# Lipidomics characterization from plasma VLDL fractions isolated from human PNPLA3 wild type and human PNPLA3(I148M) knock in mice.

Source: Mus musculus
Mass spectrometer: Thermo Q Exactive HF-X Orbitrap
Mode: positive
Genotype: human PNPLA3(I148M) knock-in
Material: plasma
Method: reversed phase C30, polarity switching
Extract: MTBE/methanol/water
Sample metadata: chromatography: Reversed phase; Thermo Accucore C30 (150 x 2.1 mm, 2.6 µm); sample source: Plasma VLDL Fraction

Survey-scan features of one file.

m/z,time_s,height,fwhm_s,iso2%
303.194,89,1.2e5,12,-
324.274,90,1.5e5,7,-
242.284,90,2.2e5,8,-
250.159,91,2.4e5,6,-
258.243,91,9.1e4,8,-
270.243,92,1.1e5,21,-
291.194,92,9.2e4,37,-
258.186,93,1.1e5,7,-
250.217,94,1.2e5,6,-
328.151,95,1.2e5,9,-
337.235,95,1.2e5,14,-
209.190,96,1.3e5,8,-
304.300,97,3.3e5,13,-
289.237,98,3.1e5,9,-
258.222,98,1.9e5,7,-
266.223,98,1.1e5,17,-
316.285,98,1.0e5,15,-
211.144,98,9.7e4,24,-
324.253,99,1.2e5,10,-
329.209,100,1.8e5,10,-
287.200,100,9.8e4,50,-
264.175,101,2.7e5,8,-
289.216,101,1.4e5,12,-
265.178,101,1.3e5,13,-
307.227,102,1.5e5,11,-
359.363,103,1.2e5,14,-
321.242,103,1.2e5,13,-
416.206,106,1.9e5,10,-
402.227,106,1.8e5,10,-
382.113,106,1.2e5,8,-
558.422,106,1.1e5,11,-
210.087,106,9.5e4,311,-
707.284,106,1.8e5,8,-
387.191,107,2.3e5,10,-
417.405,107,1.6e5,10,-
514.396,108,1.7e5,10,-
362.186,108,1.4e5,9,-
260.201,108,1.1e5,5,-
232.112,109,2.4e5,8,-
470.369,109,1.8e5,11,-
330.180,110,1.9e5,9,-
265.216,110,1.1e5,10,-
354.300,110,9.7e4,9,-
211.110,111,3.1e5,10,-
310.180,111,2.4e5,10,-
426.343,111,2.1e5,12,-
338.290,111,9.4e4,10,-
311.209,112,2.8e5,9,-
252.196,112,1.9e5,13,-
289.154,112,1.9e5,9,-
382.316,112,1.7e5,11,-
385.379,112,9.3e4,19,-
291.232,113,3.4e5,13,-
313.143,113,1.7e5,10,-
309.242,113,1.7e5,13,-
326.269,113,1.6e5,11,-
269.247,116,1.2e5,11,-
316.321,118,1.5e5,22,-
342.168,119,2.5e5,8,-
421.233,119,2.1e5,10,-
383.204,119,1.5e5,10,-
265.143,119,1.4e5,10,-
443.421,119,1.4e5,13,-
205.086,119,1.2e5,10,-
317.115,119,1.1e5,7,-
300.290,120,1.7e5,11,-
209.081,120,1.7e5,9,-
475.447,122,3.6e5,10,-
620.438,122,1.6e5,12,-
664.464,123,1.1e5,13,-
256.087,124,2.5e5,4,-
201.008,124,2.3e5,4,-
576.411,124,1.9e5,11,-
228.269,124,1.1e5,14,-
528.411,125,1.0e5,15,-
532.385,125,2.1e5,11,-
488.359,127,1.9e5,11,-
242.284,128,1.7e5,12,-
258.279,128,1.5e5,21,-
444.332,129,1.7e5,11,-
440.359,129,1.7e5,13,-
484.385,129,1.2e5,14,-
400.306,130,1.2e5,12,-
396.332,132,1.5e5,11,-
308.279,132,9.1e4,51,-
501.463,133,3.2e5,14,-
269.209,135,1.8e5,12,-
577.385,135,1.7e5,19,-
290.075,135,1.3e5,196,-
445.400,135,9.3e4,8,-
279.232,136,9.2e4,25,-
343.368,137,1.7e5,11,-
398.994,139,1.1e5,130,-
329.211,147,1.8e5,9,-
369.384,148,1.3e5,16,-
446.440,148,1.0e5,15,-
298.274,150,1.2e5,44,-
445.437,151,3.2e5,11,-
429.405,152,1.4e5,12,-
201.008,153,1.7e5,6,-
326.378,153,2.4e5,15,-
306.264,153,1.6e5,10,-
482.325,153,1.3e5,7,-
311.219,154,1.5e5,10,-
289.237,155,1.4e5,10,-
283.263,155,9.5e4,19,-
315.229,161,1.9e5,12,-
293.247,162,3.0e5,23,-
701.620,162,2.3e5,5,-
275.237,162,1.2e5,11,-
266.223,162,9.3e4,59,-
300.290,162,9.2e4,20,-
266.284,163,1.6e5,14,-
228.232,167,3.4e5,10,-
211.144,167,9.3e4,56,-
291.232,168,1.4e5,8,-
284.331,171,2.6e5,11,-
503.478,175,2.7e5,9,-
442.000,177,1.3e5,181,-
286.310,178,3.7e5,9,-
480.158,179,1.0e5,14,-
458.883,180,9.8e4,172,-
619.445,182,2.8e5,18,-
456.885,182,1.0e5,150,-
311.256,186,1.7e5,38,-
380.947,187,1.4e5,168,-
242.284,188,1.8e5,8,-
312.326,192,3.2e5,8,-
485.468,192,1.3e5,8,-
652.419,199,2.4e5,9,-
529.362,199,9.7e4,8,-
551.382,200,3.2e5,8,-
370.332,200,1.3e5,22,-
360.362,200,1.2e5,14,-
469.314,201,3.5e5,11,-
676.500,203,1.4e5,9,-
242.248,203,1.1e5,9,-
632.474,207,3.0e5,9,-
297.240,207,1.7e5,29,-
232.191,209,9.9e4,310,-
486.346,210,9.7e4,8,-
420.332,213,3.5e5,14,-
425.288,213,3.5e5,13,-
470.351,213,9.1e4,120,-
483.368,216,1.0e5,7,-
684.446,217,3.3e5,12,-
439.342,219,3.4e5,8,-
243.030,219,1.0e5,192,-
637.306,219,1.8e5,13,-
461.324,219,1.7e5,9,-
352.285,219,1.6e5,8,-
395.316,221,1.3e5,9,-
339.252,221,1.1e5,11,-
266.223,231,9.2e4,41,-
261.131,248,3.0e5,4,-
201.008,248,2.9e5,4,-
228.008,248,2.3e5,4,-
432.281,248,2.2e5,4,-
305.157,248,1.6e5,10,-
223.989,248,1.1e5,12,-
211.144,248,1.1e5,41,-
266.223,248,9.3e4,101,-
407.256,253,1.5e5,11,-
299.258,253,1.3e5,13,-
555.177,253,1.3e5,14,-
447.248,253,1.1e5,12,-
425.267,253,1.1e5,12,-
256.264,255,1.1e5,13,-
371.101,259,1.6e5,21,-
556.174,260,9.5e4,20,-
554.177,260,2.5e5,20,-
368.425,264,1.5e5,42,-
314.342,267,2.9e5,8,-
374.363,274,2.5e5,11,-
305.157,279,1.1e5,14,-
270.315,285,1.5e5,9,-
305.157,292,1.2e5,7,-
325.271,301,2.7e5,10,-
391.342,304,9.1e4,15,-
430.364,337,2.1e5,172,-
431.385,337,1.9e5,29,-
608.474,351,1.6e5,7,-
256.087,355,1.6e5,6,-
564.448,358,1.8e5,8,-
520.421,362,2.2e5,6,-
628.196,366,3.6e5,16,42
339.287,366,3.1e5,8,-
476.395,367,1.6e5,7,-
371.101,367,1.0e5,20,-
488.395,385,1.3e5,18,-
356.909,388,1.1e5,126,-
493.350,389,1.0e5,10,-
298.310,395,1.2e5,19,-
645.499,396,1.8e5,54,-
310.310,396,9.5e4,21,-
470.351,396,9.2e4,38,-
513.420,398,2.2e5,152,-
208.170,398,1.3e5,106,-
216.160,398,9.6e4,64,-
557.446,399,2.1e5,61,-
475.394,399,9.8e4,60,-
323.183,400,1.0e5,32,-
368.425,400,9.1e4,23,-
443.183,401,1.1e5,46,-
660.517,401,9.5e4,45,-
542.427,401,1.2e5,240,-
398.363,401,1.1e5,44,-
452.358,404,1.4e5,57,-
601.472,405,2.0e5,57,-
391.342,407,9.7e4,56,-
477.478,407,9.3e4,6,-
327.202,407,9.3e4,75,-
384.347,408,3.1e5,119,-
717.613,408,1.8e5,87,-
448.338,408,1.5e5,49,-
386.327,408,9.9e4,86,-
466.375,408,9.6e4,13,-
209.081,408,9.4e4,8,-
429.240,409,2.3e5,7,-
420.368,409,1.8e5,125,-
435.322,409,1.3e5,10,-
421.352,409,1.2e5,128,-
378.321,409,9.6e4,10,-
228.146,409,9.6e4,111,-
294.939,409,9.5e4,53,-
255.145,409,9.1e4,55,-
436.342,409,2.7e5,8,-
541.451,409,2.6e5,204,-
479.349,409,2.4e5,10,-
803.544,409,2.0e5,6,-
776.574,409,1.6e5,48,-
529.325,409,1.2e5,13,-
732.547,410,2.7e5,86,-
395.356,410,2.6e5,189,-
279.158,410,1.6e5,73,-
381.341,410,1.2e5,92,-
616.491,410,1.2e5,57,-
339.373,411,1.4e5,108,-
429.319,411,1.4e5,47,-
528.438,411,1.1e5,52,-
450.358,411,1.0e5,9,-
353.325,411,9.4e4,28,-
747.567,412,1.6e5,94,-
220.935,413,1.0e5,90,-
364.305,414,1.3e5,101,-
459.380,416,1.1e5,18,-
228.146,416,1.0e5,79,-
509.357,416,9.6e4,4,-
240.153,416,9.3e4,75,-
629.503,417,2.4e5,189,-
416.374,417,1.7e5,5,-
733.551,417,1.2e5,38,-
310.310,417,1.1e5,9,-
434.324,417,1.1e5,6,-
717.556,417,1.5e5,39,-
256.154,417,9.7e4,21,-
213.171,417,9.4e4,28,-
203.150,417,9.1e4,10,-
659.514,418,3.3e5,113,-
354.337,418,2.4e5,102,-
469.393,418,2.1e5,63,-
351.330,418,1.8e5,72,-
673.530,418,1.8e5,69,-
834.616,418,1.5e5,45,-
216.146,418,1.0e5,20,-
457.350,418,1.0e5,19,-
790.590,419,2.4e5,95,-
689.525,419,1.5e5,54,-
258.156,419,1.1e5,83,-
225.196,419,1.0e5,34,-
312.326,422,1.5e5,6,-
368.316,422,1.1e5,51,-
231.159,422,1.1e5,74,-
716.552,423,3.4e5,125,-
703.541,423,2.8e5,51,-
453.398,423,1.9e5,99,-
496.385,423,1.1e5,209,-
339.214,423,9.6e4,15,-
497.425,424,2.3e5,195,-
350.298,424,1.3e5,88,-
761.582,424,1.1e5,55,-
406.353,424,1.0e5,75,-
230.140,424,9.7e4,22,-
327.202,425,1.3e5,20,-
804.605,426,1.4e5,59,-
203.150,426,9.8e4,13,-
234.206,426,9.5e4,19,-
760.667,427,2.6e5,47,-
392.337,427,1.0e5,41,-
275.124,427,9.9e4,18,-
217.155,427,9.5e4,18,-
230.175,427,9.5e4,22,-
408.332,428,1.5e5,93,-
346.056,428,1.2e5,98,-
301.162,429,1.3e5,18,-
487.361,429,1.3e5,143,-
229.105,429,9.6e4,32,-
875.757,430,1.4e5,94,-
266.148,430,1.0e5,75,-
307.031,430,9.9e4,31,-
549.536,430,9.4e4,40,-
786.686,432,1.3e5,41,-
392.374,433,1.3e5,9,-
785.688,433,1.0e5,24,-
771.673,433,1.0e5,14,-
760.579,434,2.2e5,66,-
224.969,434,1.0e5,67,-
279.181,434,9.8e4,105,-
204.124,434,9.3e4,10,-
505.510,434,9.2e4,23,-
409.372,435,1.3e5,114,-
211.093,435,9.8e4,43,-
666.602,437,2.0e5,34,-
455.296,437,1.0e5,14,-
701.691,437,9.6e4,10,-
220.935,438,9.4e4,21,-
722.589,439,3.4e5,113,-
679.636,439,2.8e5,109,-
585.477,439,2.7e5,198,-
353.303,439,2.1e5,5,-
726.693,439,1.3e5,44,-
760.698,439,1.0e5,13,-
245.172,439,1.0e5,48,-
407.334,440,1.3e5,150,-
286.238,440,1.2e5,30,-
256.087,440,1.2e5,43,-
361.184,440,9.2e4,17,-
759.673,441,1.7e5,33,-
450.379,441,1.0e5,16,-
725.688,442,2.9e5,44,-
740.701,443,1.0e5,24,-
371.102,444,9.1e4,21,-
769.715,444,1.8e5,38,-
707.170,444,1.1e5,7,-
406.329,445,3.7e5,130,-
309.131,445,9.5e4,92,-
211.144,447,9.6e4,28,-
256.227,451,1.1e5,134,-
455.297,452,1.0e5,23,-
876.761,452,9.1e4,21,-
216.160,453,1.1e5,99,-
478.411,453,1.4e5,66,-
295.249,453,9.4e4,23,-
398.363,454,9.5e4,25,-
323.219,454,9.5e4,44,-
716.631,455,1.6e5,52,-
706.642,455,9.1e4,14,-
355.368,456,9.5e4,47,-
760.697,457,1.1e5,24,-
333.153,457,9.8e4,15,-
701.691,457,9.4e4,33,-
761.692,458,2.1e5,28,-
309.131,458,1.0e5,10,-
270.243,459,2.1e5,93,-
470.421,460,3.0e5,17,-
335.255,460,9.3e4,22,-
353.155,460,9.4e4,41,-
213.171,462,9.3e4,26,-
471.424,462,9.2e4,14,-
227.212,462,9.1e4,68,-
492.403,463,2.1e5,16,-
770.718,463,9.1e4,10,-
291.254,464,1.2e5,94,-
786.686,464,1.1e5,40,-
338.218,468,1.1e5,154,-
203.150,468,1.1e5,52,-
215.220,468,1.0e5,39,-
266.139,470,1.1e5,118,-
368.425,471,1.7e5,17,-
265.091,472,1.0e5,38,-
265.202,473,1.1e5,71,-
211.169,473,1.0e5,113,-
225.196,474,1.1e5,167,-
419.315,475,1.7e5,75,-
220.935,475,1.0e5,19,-
441.298,476,1.8e5,75,-
256.154,478,9.3e4,22,-
294.939,479,1.2e5,81,-
437.361,480,1.9e5,85,-
255.145,482,1.1e5,236,-
337.138,482,1.0e5,18,-
291.272,483,9.1e4,39,-
229.105,484,9.2e4,20,-
335.219,485,1.0e5,11,-
673.530,486,1.1e5,147,-
510.404,487,9.5e4,35,-
466.377,489,9.3e4,4,-
697.658,490,1.0e5,26,-
552.197,490,1.0e5,8,-
333.153,492,9.1e4,52,-
404.332,495,1.5e5,134,-
361.327,495,1.2e5,98,-
675.677,495,1.2e5,27,-
339.214,496,9.5e4,21,-
710.686,499,1.0e5,23,-
429.319,499,1.0e5,89,-
510.404,499,9.5e4,40,-
277.069,500,1.8e5,53,-
211.144,500,9.3e4,20,-
225.065,502,1.2e5,27,-
